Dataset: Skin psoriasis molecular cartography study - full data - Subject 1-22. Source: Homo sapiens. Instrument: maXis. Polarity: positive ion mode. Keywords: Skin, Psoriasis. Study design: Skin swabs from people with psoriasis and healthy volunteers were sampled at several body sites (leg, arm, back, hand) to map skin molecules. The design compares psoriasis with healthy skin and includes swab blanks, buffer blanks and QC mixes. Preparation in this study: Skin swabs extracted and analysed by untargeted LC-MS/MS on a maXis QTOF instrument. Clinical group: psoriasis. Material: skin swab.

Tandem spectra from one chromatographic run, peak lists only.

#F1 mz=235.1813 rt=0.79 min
++++ [over 50%]: m/z 235.1790
++ [4 to 15%]: m/z 218.1157

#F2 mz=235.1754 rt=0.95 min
++++ [over 50%]: m/z 86.0934
+++ [15 to 50%]: m/z 113.0929 164.0074 166.0866 173.0795 212.9593
++ [4 to 15%]: m/z 217.1117

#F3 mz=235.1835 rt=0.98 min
++++ [over 50%]: m/z 235.1806
+++ [15 to 50%]: m/z 86.0961
++ [4 to 15%]: m/z 103.0511 125.0348 153.9789
+ [up to 4%]: m/z 194.9409

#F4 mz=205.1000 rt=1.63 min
++++ [over 50%]: m/z 188.0684
+++ [15 to 50%]: m/z 189.0762
++ [4 to 15%]: m/z 117.0615 146.0576 147.0593 170.0883 182.0214
+ [up to 4%]: m/z 149.0916 188.9172

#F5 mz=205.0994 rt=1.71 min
++++ [over 50%]: m/z 188.0704
+++ [15 to 50%]: m/z 146.0586 189.0760 205.0972
++ [4 to 15%]: m/z 132.0801 140.9885
+ [up to 4%]: m/z 142.9613

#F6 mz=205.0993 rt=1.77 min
++++ [over 50%]: m/z 188.0699
+++ [15 to 50%]: m/z 205.0967
++ [4 to 15%]: m/z 146.0583 189.0732
+ [up to 4%]: m/z 118.0702 143.0745 159.0872 165.0188 170.0639 188.2086

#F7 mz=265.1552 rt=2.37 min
++++ [over 50%]: m/z 265.1518
+++ [15 to 50%]: m/z 166.0842
++ [4 to 15%]: m/z 221.0359 231.1643 249.1695

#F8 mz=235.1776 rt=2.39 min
++++ [over 50%]: m/z 235.1797
+++ [15 to 50%]: m/z 86.0938
++ [4 to 15%]: m/z 185.0713
+ [up to 4%]: m/z 173.0901

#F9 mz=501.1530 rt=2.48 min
++++ [over 50%]: m/z 501.1583
++ [4 to 15%]: m/z 185.0741
+ [up to 4%]: m/z 187.2033 241.1233 303.0265 305.0817 370.9655 411.1331 451.9480

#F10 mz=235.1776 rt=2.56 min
++++ [over 50%]: m/z 235.1798
++ [4 to 15%]: m/z 86.0929 125.0344
+ [up to 4%]: m/z 87.0976 168.9437

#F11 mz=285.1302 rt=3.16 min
++++ [over 50%]: m/z 285.1333
+++ [15 to 50%]: m/z 160.9922 193.1191 251.1054
++ [4 to 15%]: m/z 213.0445 247.1333

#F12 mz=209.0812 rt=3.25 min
++++ [over 50%]: m/z 177.0555 209.0840
+++ [15 to 50%]: m/z 193.0584
++ [4 to 15%]: m/z 191.0720

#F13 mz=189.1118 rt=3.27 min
++++ [over 50%]: m/z 189.1140
+++ [15 to 50%]: m/z 97.1048 125.0932 143.1069 171.0675 171.1015 182.9476
++ [4 to 15%]: m/z 144.9786

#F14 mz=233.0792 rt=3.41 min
++++ [over 50%]: m/z 233.0773
++ [4 to 15%]: m/z 86.0924

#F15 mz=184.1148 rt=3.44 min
++++ [over 50%]: m/z 161.0980
+++ [15 to 50%]: m/z 77.0003 97.0452 121.0666 121.0992 125.0745 140.9990 145.0639 156.1344 159.9722 163.0049 163.1124 167.1407

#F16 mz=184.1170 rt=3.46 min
++++ [over 50%]: m/z 161.0999 184.1136
++ [4 to 15%]: m/z 81.0650 143.0855 144.9864 159.9711 161.9656 162.1070 179.1142 180.1117

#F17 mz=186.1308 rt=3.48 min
++++ [over 50%]: m/z 163.1152 186.1320
+++ [15 to 50%]: m/z 127.0921 145.1069 181.1321
++ [4 to 15%]: m/z 122.0970 146.9582 163.9344 165.1966 179.9777 182.0147

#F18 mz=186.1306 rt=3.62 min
++++ [over 50%]: m/z 163.1127 186.1288
++ [4 to 15%]: m/z 84.9572 114.9741 116.0055 145.1049 165.1108 179.9465 181.1248 181.9497
+ [up to 4%]: m/z 98.0684 167.1032

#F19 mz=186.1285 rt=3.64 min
++++ [over 50%]: m/z 163.1156 186.1318
+++ [15 to 50%]: m/z 145.1051 164.1209 181.1262
++ [4 to 15%]: m/z 117.9786 121.0632 128.0864 143.9912 163.0922 179.9824 181.9479

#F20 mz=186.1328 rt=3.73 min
++++ [over 50%]: m/z 163.1142
+++ [15 to 50%]: m/z 127.0927 145.1005 164.1159 181.1222 186.1297
++ [4 to 15%]: m/z 99.0634 107.0572 121.1003 159.0801 165.1104 181.9447 182.1212

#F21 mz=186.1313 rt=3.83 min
++++ [over 50%]: m/z 163.1157
+++ [15 to 50%]: m/z 164.1180 181.1239 186.1344
++ [4 to 15%]: m/z 78.0400 97.9917 101.0429 115.0557 127.0978 145.1039 181.9563 182.1381
+ [up to 4%]: m/z 165.0752

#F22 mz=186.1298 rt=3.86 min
++++ [over 50%]: m/z 163.1135 186.1305
+++ [15 to 50%]: m/z 164.1212 181.1263
++ [4 to 15%]: m/z 99.0597 127.0922 145.1053 159.0702 162.0953 181.1569 182.1320
+ [up to 4%]: m/z 127.1717 162.0162 180.8233

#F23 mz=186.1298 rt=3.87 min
++++ [over 50%]: m/z 163.1151 186.1305
+++ [15 to 50%]: m/z 145.1036 181.1252
++ [4 to 15%]: m/z 125.0344 128.1009 143.9616 158.1507 161.9633 163.1769
+ [up to 4%]: m/z 164.1022 169.1059

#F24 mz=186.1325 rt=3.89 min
++++ [over 50%]: m/z 163.1142 186.1299
+++ [15 to 50%]: m/z 145.1019 181.1279
++ [4 to 15%]: m/z 93.0367 98.9863 107.0534 127.0933 143.0848 163.9409 164.1186 181.9469 182.1282
+ [up to 4%]: m/z 87.8866

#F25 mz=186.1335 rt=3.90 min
++++ [over 50%]: m/z 163.1151 181.1262 186.1297
+++ [15 to 50%]: m/z 145.1012
++ [4 to 15%]: m/z 93.0723 100.0659 127.0925 162.0968
+ [up to 4%]: m/z 143.9950

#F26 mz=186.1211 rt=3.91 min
++++ [over 50%]: m/z 163.1142 181.1225
+++ [15 to 50%]: m/z 145.1038 164.1160
++ [4 to 15%]: m/z 127.0992 140.9629 146.0984 165.1180 166.1072 180.0238 182.1184

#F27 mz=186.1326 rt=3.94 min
++++ [over 50%]: m/z 163.1134 186.1301
+++ [15 to 50%]: m/z 145.1056 164.1125 181.1242
++ [4 to 15%]: m/z 83.0804 107.0476 127.0917 135.9456 181.9570
+ [up to 4%]: m/z 164.0398

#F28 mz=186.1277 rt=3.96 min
++++ [over 50%]: m/z 163.1136 186.1304
+++ [15 to 50%]: m/z 145.1028 181.1258
++ [4 to 15%]: m/z 89.0406 121.0655 127.0962 146.1099 152.0299 164.1167 167.1065 171.0665 177.0206
+ [up to 4%]: m/z 165.1098

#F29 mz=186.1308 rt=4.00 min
++++ [over 50%]: m/z 163.1141 186.1299
+++ [15 to 50%]: m/z 181.1262
++ [4 to 15%]: m/z 75.0273 85.0462 127.0935 140.0742 145.1044 165.1156 182.1288
+ [up to 4%]: m/z 99.0590 177.0156

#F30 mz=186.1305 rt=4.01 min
++++ [over 50%]: m/z 163.1142 186.1301
+++ [15 to 50%]: m/z 145.1013 164.1158 181.1247
++ [4 to 15%]: m/z 75.0273 97.0360 104.0608 113.0206 127.0931 128.0952 146.1072 162.0138
+ [up to 4%]: m/z 125.1476 164.8217
